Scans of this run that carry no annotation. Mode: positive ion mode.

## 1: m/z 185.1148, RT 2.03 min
mz,intensity
84.9602,100
98.9617,2
102.9706,7
113.9639,2
114.9566,9
115.9642,6
116.9721,8
117.9800,8
125.9864,16
132.9668,2
143.9967,14
161.9702,2
162.0072,3
185.1148,14

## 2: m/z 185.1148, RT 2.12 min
mz,intensity
84.9602,100
98.9619,3
102.9706,9
113.9638,2
114.9565,10
115.9642,6
116.9721,8
117.9799,9
125.9863,17
143.9967,14
161.9695,3
162.0067,2
185.1147,28

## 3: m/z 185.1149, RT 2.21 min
mz,intensity
84.9602,100
98.9618,3
102.9706,9
113.9641,3
114.9565,10
115.9642,6
116.9721,9
117.9800,9
125.9864,18
132.9668,2
139.9880,2
143.9968,14
161.9695,3
185.1147,18

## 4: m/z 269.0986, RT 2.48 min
mz,intensity
90.9776,3
128.1293,3
135.9891,3
149.8106,3
193.0681,5
219.0528,3
219.0848,4
236.0910,3
237.0948,28
251.0878,3
269.0992,100

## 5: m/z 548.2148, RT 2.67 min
mz,intensity
85.0289,3
86.0065,4
132.0114,20
201.1273,30
219.1378,12
229.1220,7
230.1279,3
231.1357,3
233.1176,3
243.0843,3
245.1411,3
332.1310,3
350.1419,100
512.1943,8

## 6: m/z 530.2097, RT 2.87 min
mz,intensity
85.0288,8
138.0220,29
199.1112,6
201.1272,53
213.1272,62
217.1216,15
219.1377,26
229.1221,22
230.1277,13
231.1374,66
232.1455,100
247.1327,45
265.1438,7
350.1424,28

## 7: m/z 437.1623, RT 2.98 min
mz,intensity
109.1007,3
158.0595,2
162.9994,4
173.0410,4
190.0854,3
208.0965,19
224.0909,3
287.0737,12
287.1045,2
375.1594,3
383.1280,3
401.1414,27
419.1488,3
437.1589,100

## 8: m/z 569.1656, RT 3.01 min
mz,intensity
211.0969,14
251.0227,19
253.1197,35
269.0335,13
270.1224,57
271.1301,100
281.0324,28
327.1197,72
341.1359,58
357.1305,66
415.1726,25
431.1682,49
433.1818,20
569.1628,30

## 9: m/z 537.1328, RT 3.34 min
mz,intensity
205.0171,18
217.0169,23
223.0270,10
233.0120,29
235.0275,92
247.0275,38
251.0224,30
253.0379,47
265.0380,97
293.0327,38
381.0636,9
393.0641,100
411.0749,10
423.0734,10

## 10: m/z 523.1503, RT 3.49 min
mz,intensity
163.0749,4
169.0239,7
211.0339,10
241.0445,19
243.0596,11
251.0266,25
251.0888,5
255.0602,31
273.0707,100
283.0526,37
293.0577,6
313.0607,4
475.1316,4
523.1486,7

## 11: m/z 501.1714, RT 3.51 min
mz,intensity
159.1172,4
169.0247,4
173.1327,3
177.0550,3
211.0335,6
241.0435,9
243.0615,4
255.0606,17
255.0846,2
273.0707,100

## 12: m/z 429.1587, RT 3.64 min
mz,intensity
161.0237,8
175.0393,7
189.0546,9
191.0704,8
193.0492,7
205.0496,32
219.0651,29
232.0705,82
291.0657,7
319.0608,8
351.0865,8
379.0811,7
411.1075,7
429.1541,100

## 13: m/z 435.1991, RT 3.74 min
mz,intensity
107.0495,8
159.0807,3
167.0702,29
181.0494,61
187.0759,5
189.0549,3
201.0542,4
221.0802,5
233.0806,36
263.0923,5
355.1189,3
387.1422,3
417.1517,7
435.1989,100

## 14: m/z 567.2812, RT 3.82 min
mz,intensity
105.0707,4
133.0649,12
177.0545,10
181.0495,14
187.1481,5
195.0651,100
196.0692,3
421.2197,3
567.2771,81

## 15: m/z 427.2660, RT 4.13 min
mz,intensity
161.0233,12
189.0546,18
193.0497,11
203.0683,8
207.0650,3
261.0540,3
289.0499,3
293.0797,6
321.0762,8
349.0702,7
367.0817,3
377.0629,7
409.0854,7
427.2664,100

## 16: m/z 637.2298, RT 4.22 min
mz,intensity
123.0567,4
161.1336,4
189.0551,6
191.0704,8
205.0483,11
317.1673,5
359.4316,5
395.0926,5
415.1029,7
425.1192,6
440.1448,18
557.6922,5
573.1724,5
637.2262,100

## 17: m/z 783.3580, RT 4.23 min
mz,intensity
197.0205,10
198.0293,17
199.0356,8
229.0469,83
231.0640,15
351.2138,48
373.0698,13
377.0996,11
405.0935,35
409.1257,10
423.1046,10
437.1206,73
455.1322,100
722.1358,7

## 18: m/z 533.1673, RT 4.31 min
mz,intensity
120.8564,4
161.0592,4
191.0707,5
261.0739,5
305.0795,5
355.1169,10
367.0783,20
399.1053,61
406.8582,4
423.1012,5
451.9012,4
455.1312,10
501.1370,18
533.1641,100

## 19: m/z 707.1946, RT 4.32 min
mz,intensity
198.0287,40
201.0520,18
202.0600,32
229.0473,50
230.0547,44
231.0628,5
244.0355,8
245.0419,26
248.0654,100
260.0655,52
481.1074,7
657.1605,6
689.1791,15
707.1891,11

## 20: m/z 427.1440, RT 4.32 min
mz,intensity
133.0648,18
161.0235,17
161.0597,100
175.0390,8
189.0546,20
193.0496,20
203.0678,9
205.0495,10
207.0293,10
207.0648,19
221.0472,13
221.0806,67
409.1288,13
427.1382,32

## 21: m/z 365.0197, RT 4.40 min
mz,intensity
174.0311,44
206.0574,24
219.9817,9
234.0504,9
251.0592,14
252.0076,12
252.0626,21
264.9793,75
280.9733,9
291.9664,24
296.0508,10
305.9812,14
308.9690,100
323.9927,12

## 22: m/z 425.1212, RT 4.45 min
mz,intensity
159.0440,44
161.0233,63
161.0595,33
175.0388,21
189.0184,17
191.0702,100
193.0494,70
205.0493,27
207.0650,35
221.0443,28
221.0800,20
363.0876,18
367.0819,19
395.1190,18

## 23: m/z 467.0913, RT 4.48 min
mz,intensity
175.0729,2
197.0208,5
199.0362,2
203.0677,6
229.0470,19
231.0263,5
231.0621,3
259.0575,6
261.0732,12
263.0884,5
403.0794,2
423.1447,3
435.1078,6
467.0938,100

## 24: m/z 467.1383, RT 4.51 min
mz,intensity
197.0209,25
198.0287,52
201.0514,4
202.0600,8
229.0470,100
230.0546,6
259.0573,3
261.0732,31
359.0886,9
391.1151,11
403.0770,3
407.1119,5
435.1070,15
439.1378,8

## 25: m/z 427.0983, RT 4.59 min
mz,intensity
133.0284,39
161.0233,82
190.0624,29
193.0497,100
205.0494,65
207.0650,36
261.0546,24
289.0488,33
317.0444,32
345.0388,23
349.0704,29
367.0810,38
377.0651,37
395.0720,26

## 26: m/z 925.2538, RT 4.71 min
mz,intensity
229.0469,29
231.0630,3
244.0349,3
257.0424,4
261.0729,9
275.0522,19
391.1140,6
425.1566,2
451.1364,2
481.1097,4
495.1270,6
513.1368,100

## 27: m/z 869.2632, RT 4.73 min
mz,intensity
199.0365,29
203.0685,12
213.0524,7
229.0471,83
231.0628,76
247.0582,9
249.0733,100
391.1144,12
435.1079,4
457.1465,43
564.8369,3
571.0991,3
750.0289,3
753.3415,3

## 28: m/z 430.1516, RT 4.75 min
mz,intensity
147.0440,13
159.0440,13
160.0474,11
175.0389,37
189.0546,10
190.0602,16
191.0698,39
192.0736,33
193.0495,33
207.0651,100
221.0803,9
222.0840,9
366.1051,12
398.1313,15

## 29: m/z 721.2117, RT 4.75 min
mz,intensity
103.0546,21
131.0493,100
133.0648,9
161.0598,17
163.0751,15
198.0285,16
202.0605,11
229.0469,18
230.0543,22
231.0633,12
260.0655,16
262.0814,24
661.2209,10
689.1846,9

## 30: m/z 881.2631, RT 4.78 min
mz,intensity
197.0209,18
198.0284,6
199.0362,7
229.0470,100
231.0628,14
373.0685,11
377.0988,5
391.1151,9
405.0937,17
419.1091,4
435.1062,5
437.1206,53
451.1361,14
469.1502,27

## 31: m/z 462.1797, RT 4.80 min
mz,intensity
175.0394,14
191.0700,18
193.0495,10
205.0497,10
207.0650,37
275.0708,10
283.0598,9
303.0664,24
307.0967,33
335.0927,13
363.0865,21
369.0969,11
395.0638,7
395.1124,100

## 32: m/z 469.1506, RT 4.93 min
mz,intensity
177.0549,15
191.0702,33
197.0206,24
199.0366,27
229.0470,100
231.0627,57
247.0570,15
261.0732,77
373.0672,17
393.1271,18
405.0944,23
437.1195,54
451.1367,13
469.1442,78

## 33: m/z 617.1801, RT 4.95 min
mz,intensity
199.0364,30
203.0678,100
205.0487,28
229.0479,31
231.0626,87
333.0757,42
335.0909,30
351.0861,27
361.0702,38
364.1285,53
365.1376,85
409.1251,90
567.1305,28
573.2118,35

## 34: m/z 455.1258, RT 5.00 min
mz,intensity
199.0365,35
203.0681,11
217.0470,81
218.0348,9
228.2326,7
229.0473,8
231.0630,84
247.0580,79
249.0725,42
405.0897,6
423.1075,24
426.4555,6
427.1138,13
455.1310,100

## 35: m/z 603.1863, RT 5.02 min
mz,intensity
159.0441,18
175.0393,3
177.0551,5
189.0543,3
191.0703,100
192.0777,11
207.0653,4
277.0861,6
289.0867,4
305.0816,7
333.0758,6
337.1072,10
347.0917,6
365.1016,15

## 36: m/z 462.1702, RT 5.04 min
mz,intensity
147.0440,9
165.0547,3
175.0389,25
193.0495,17
207.0651,100
221.0804,3

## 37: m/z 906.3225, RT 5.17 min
mz,intensity
147.0442,5
175.0387,14
193.0493,13
205.0496,2
207.0652,100
315.3221,2
363.0887,3

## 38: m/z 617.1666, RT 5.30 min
mz,intensity
159.0434,9
175.0391,12
191.0338,16
191.0704,23
203.0677,13
205.0495,100
206.0576,59
207.0643,33
221.0430,16
333.0770,13
335.0907,24
361.0722,16
379.0802,16
437.2047,10

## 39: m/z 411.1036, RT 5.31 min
mz,intensity
159.0442,11
173.0232,9
187.0387,4
189.0546,19
191.0339,20
191.0703,31
205.0495,74
206.0573,100
207.0649,9
219.0649,6
291.0647,4
319.0609,7
347.0557,4
379.0805,5

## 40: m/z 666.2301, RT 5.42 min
mz,intensity
175.0386,8
177.0543,11
191.0341,9
191.0702,16
193.0496,10
205.0495,78
206.0573,100
207.0651,34
209.0811,7
333.0756,6
335.0915,10
365.1019,13
379.0805,9
411.1058,19

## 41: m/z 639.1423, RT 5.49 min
mz,intensity
149.0597,8
177.0546,22
178.0580,9
191.0703,18
192.0737,9
207.0654,6
209.0805,6
227.0313,61
228.0392,88
229.0470,100
366.1046,11
375.0837,8
433.0891,19
434.0968,21

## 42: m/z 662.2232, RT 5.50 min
mz,intensity
191.0347,8
205.0496,100
206.0577,53
207.0646,36
303.0637,6
319.0612,13
320.0685,11
334.0862,11
351.0855,7
379.0817,14
380.0891,60
411.1088,14
412.1176,6
434.9418,6

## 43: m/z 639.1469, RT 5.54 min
mz,intensity
149.0602,6
175.0390,10
177.0551,4
193.0500,7
207.0653,35
208.0689,21
227.0313,57
228.0393,78
229.0472,100
375.0837,9
390.1087,5
433.0891,30
434.0966,25
435.1074,3

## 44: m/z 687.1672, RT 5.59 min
mz,intensity
156.0121,2
185.0579,8
191.0731,2
229.0493,2
231.0262,100
244.0706,27
451.0997,11
479.1348,3
687.1666,2

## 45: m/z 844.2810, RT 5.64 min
mz,intensity
149.0597,25
159.0440,7
175.0394,12
177.0546,92
191.0702,100
193.0495,8
207.0654,39
209.0806,45
277.0850,4
305.0806,4
337.1067,8
365.1019,34
395.1128,8
397.1277,6

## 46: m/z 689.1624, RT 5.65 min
mz,intensity
245.0216,18
246.0292,7
275.7621,7
276.0392,15
357.6593,6
451.0772,11
452.0886,12
506.9953,6
606.7271,7
630.5699,6
645.1705,9
657.1341,10
689.1647,100

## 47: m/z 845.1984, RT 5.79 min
mz,intensity
149.0595,7
177.0546,15
178.0580,6
191.0702,25
192.0740,6
207.0646,17
209.0809,5
227.0315,35
228.0393,45
229.0470,100
365.1037,9
366.1043,9
433.0889,10
435.1050,54

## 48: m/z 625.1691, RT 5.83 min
mz,intensity
112.9785,3
126.9713,3
215.0329,5
227.0313,9
228.0392,12
229.0470,100
230.0564,4
231.0633,10
401.0994,34
435.1042,52

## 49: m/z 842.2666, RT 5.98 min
mz,intensity
147.0442,5
165.0549,3
175.0389,22
193.0493,19
207.0651,100
275.0712,3
303.0630,3
331.0604,2
335.0916,2
363.0853,9
381.0962,7
395.1125,16

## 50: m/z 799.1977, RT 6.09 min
mz,intensity
168.8186,3
227.0311,52
228.0390,100
229.0469,88
245.8029,3
389.0987,5
433.0895,8
555.2142,3
772.9050,3
787.9337,4

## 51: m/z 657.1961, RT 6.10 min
mz,intensity
128.9859,4
191.0707,5
213.0522,8
217.0821,5
223.0957,5
229.0469,35
230.9635,4
231.0618,4
245.0782,100
245.1036,6
419.1104,22
451.1362,7
525.2391,5
637.8906,5

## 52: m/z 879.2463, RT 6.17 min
mz,intensity
79.1038,6
178.9524,7
202.7642,6
229.0471,100
230.0548,69
259.0587,26
260.0652,30
269.7168,6
301.9026,6
397.4416,7

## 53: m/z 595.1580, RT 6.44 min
mz,intensity
105.1418,5
309.8488,5
309.8855,8
388.0912,100
389.0987,77
406.7884,6
490.8022,6
595.1541,13

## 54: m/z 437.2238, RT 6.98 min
mz,intensity
317.1785,100
335.1897,12
358.2070,3
391.2153,5

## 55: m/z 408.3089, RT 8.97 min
mz,intensity
81.0191,100
94.0268,33
95.0345,8
122.0580,10
136.0734,15
150.0890,16
164.1048,28
178.1203,20
192.1358,13
206.1516,13
221.1746,26
236.1618,11
250.1777,93
266.1720,36

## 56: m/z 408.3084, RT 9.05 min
mz,intensity
81.0191,77
94.0269,32
108.0424,10
122.0580,8
136.0735,11
150.0891,21
164.1046,16
178.1204,11
192.1358,12
206.1516,14
221.1753,27
248.1615,11
250.1777,100
266.1729,29

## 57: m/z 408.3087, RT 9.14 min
mz,intensity
81.0190,79
94.0269,28
108.0425,9
122.0577,9
136.0735,18
150.0894,13
164.1048,17
178.1200,18
192.1362,14
206.1523,10
221.1755,22
236.1631,12
250.1776,100
266.1726,29

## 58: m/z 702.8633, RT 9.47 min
mz,intensity
90.9771,47
158.9640,59
226.9514,100
251.0449,2
294.9386,3
362.9248,19
430.9154,2

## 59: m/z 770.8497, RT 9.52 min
mz,intensity
90.9772,38
158.9640,58
226.9515,100
226.9728,6
362.9255,12
430.9129,5

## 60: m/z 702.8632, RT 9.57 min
mz,intensity
90.9771,44
158.9641,54
226.9513,100
294.9392,3
362.9253,12
430.9132,4

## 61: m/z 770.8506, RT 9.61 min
mz,intensity
90.9772,47
158.9641,56
226.9514,100
293.0707,2
294.9398,3
362.9258,16
430.9134,4
502.8324,2

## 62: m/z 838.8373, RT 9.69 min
mz,intensity
90.9772,38
158.9640,58
226.9514,100
294.9380,4
309.8918,2
309.9217,2
362.9262,15
430.9143,12

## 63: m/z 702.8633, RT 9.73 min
mz,intensity
90.9771,47
158.9641,61
226.9514,100
294.9384,3
362.9263,17
430.9144,3

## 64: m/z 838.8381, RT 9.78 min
mz,intensity
90.9772,40
158.9642,59
226.9514,100
294.9396,3
362.9258,20
430.9143,13

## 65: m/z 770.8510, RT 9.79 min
mz,intensity
90.9771,50
158.9640,56
226.9514,100
294.9388,4
362.9258,14
430.9143,6

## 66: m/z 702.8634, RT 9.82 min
mz,intensity
90.9771,44
158.9640,58
226.9513,100
294.9389,3
362.9259,15
430.9143,3

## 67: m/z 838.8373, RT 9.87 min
mz,intensity
90.9771,36
158.9641,55
226.9514,100
362.9259,20
430.9138,10

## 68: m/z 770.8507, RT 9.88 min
mz,intensity
90.9771,44
158.9641,60
226.9515,100
294.9386,3
362.9261,15
430.9154,6

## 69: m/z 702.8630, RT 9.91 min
mz,intensity
90.9771,43
158.9640,58
226.9514,100
294.9385,4
362.9261,14
430.9120,3

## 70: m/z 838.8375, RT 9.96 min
mz,intensity
90.9771,35
158.9641,58
226.9514,100
294.9409,6
362.9262,24
430.9128,15

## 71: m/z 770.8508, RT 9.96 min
mz,intensity
90.9772,50
158.9641,60
226.9514,100
362.9262,16
430.9135,5

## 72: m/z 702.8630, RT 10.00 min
mz,intensity
90.9771,49
158.9640,61
226.9513,100
294.9387,3
362.9260,15
430.9125,3

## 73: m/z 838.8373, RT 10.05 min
mz,intensity
90.9771,44
158.9641,53
226.9514,100
294.9386,3
362.9257,20
430.9136,13

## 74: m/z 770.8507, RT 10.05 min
mz,intensity
90.9771,50
158.9640,60
226.9514,100
294.9394,3
362.9263,17
430.9137,5

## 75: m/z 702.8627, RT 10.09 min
mz,intensity
90.9771,46
158.9640,56
226.9513,100
294.9390,4
362.9259,13
430.9128,3

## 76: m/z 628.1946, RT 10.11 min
mz,intensity
91.0579,35
149.0450,9
167.0555,11
223.0636,51
225.0427,32
227.0219,8
268.9782,17
281.0514,12
285.0094,64
299.0613,44
355.0697,100
359.0284,21
371.1007,19
429.0891,8

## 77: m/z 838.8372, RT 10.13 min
mz,intensity
90.9772,43
158.9640,62
226.9514,100
362.9255,19
430.9135,12

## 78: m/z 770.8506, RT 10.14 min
mz,intensity
90.9771,49
158.9640,58
226.9514,100
294.9388,2
362.9261,14
430.9118,5

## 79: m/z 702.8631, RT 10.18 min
mz,intensity
90.9772,47
158.9641,57
226.9514,100
294.9383,3
362.9262,16
430.9137,3

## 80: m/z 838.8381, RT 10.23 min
mz,intensity
90.9771,36
158.9641,53
226.9514,100
294.9382,2
309.8773,2
362.9261,18
430.9146,9

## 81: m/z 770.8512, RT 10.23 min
mz,intensity
90.9771,47
158.9641,54
226.9514,100
294.9394,4
362.9258,14
430.9133,6

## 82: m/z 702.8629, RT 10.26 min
mz,intensity
90.9771,46
158.9641,58
226.9514,100
294.9374,3
362.9260,14
430.9119,2

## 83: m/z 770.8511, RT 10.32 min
mz,intensity
90.9771,45
158.9641,58
226.9514,100
294.9396,3
362.9256,16
430.9118,6

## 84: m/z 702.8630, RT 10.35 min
mz,intensity
90.9772,47
158.9641,60
226.9514,100
294.9393,3
362.9256,14
430.9130,3

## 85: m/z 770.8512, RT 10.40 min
mz,intensity
90.9771,52
158.9640,61
226.9513,100
294.9363,3
362.9264,17
430.9159,5

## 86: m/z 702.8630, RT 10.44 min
mz,intensity
90.9772,46
158.9641,61
226.9514,100
294.9384,4
362.9259,13
430.9120,2

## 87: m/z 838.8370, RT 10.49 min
mz,intensity
90.9772,40
158.9641,58
226.9514,100
294.9385,3
362.9258,22
430.9132,12

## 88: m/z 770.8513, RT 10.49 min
mz,intensity
90.9771,45
91.9525,2
158.9641,59
226.9513,100
294.9389,3
362.9257,15
430.9110,6

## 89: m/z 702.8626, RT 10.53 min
mz,intensity
90.9771,43
158.9641,61
226.9513,100
294.9388,2
362.9264,13
430.9124,3

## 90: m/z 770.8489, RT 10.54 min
mz,intensity
90.9772,41
158.9641,59
226.9514,100
294.9388,3
362.9264,13
430.9137,5

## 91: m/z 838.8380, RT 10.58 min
mz,intensity
90.9771,41
158.9640,54
226.9513,100
294.9388,4
362.9261,17
430.9142,11

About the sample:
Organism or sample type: Stachytarpheta cayennensis
Acquired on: Q Exactive
Method: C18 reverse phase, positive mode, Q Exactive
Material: plant
Extract: methanol-water (4:1)
Latitude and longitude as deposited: 21.64 N, 158.06 W
Title: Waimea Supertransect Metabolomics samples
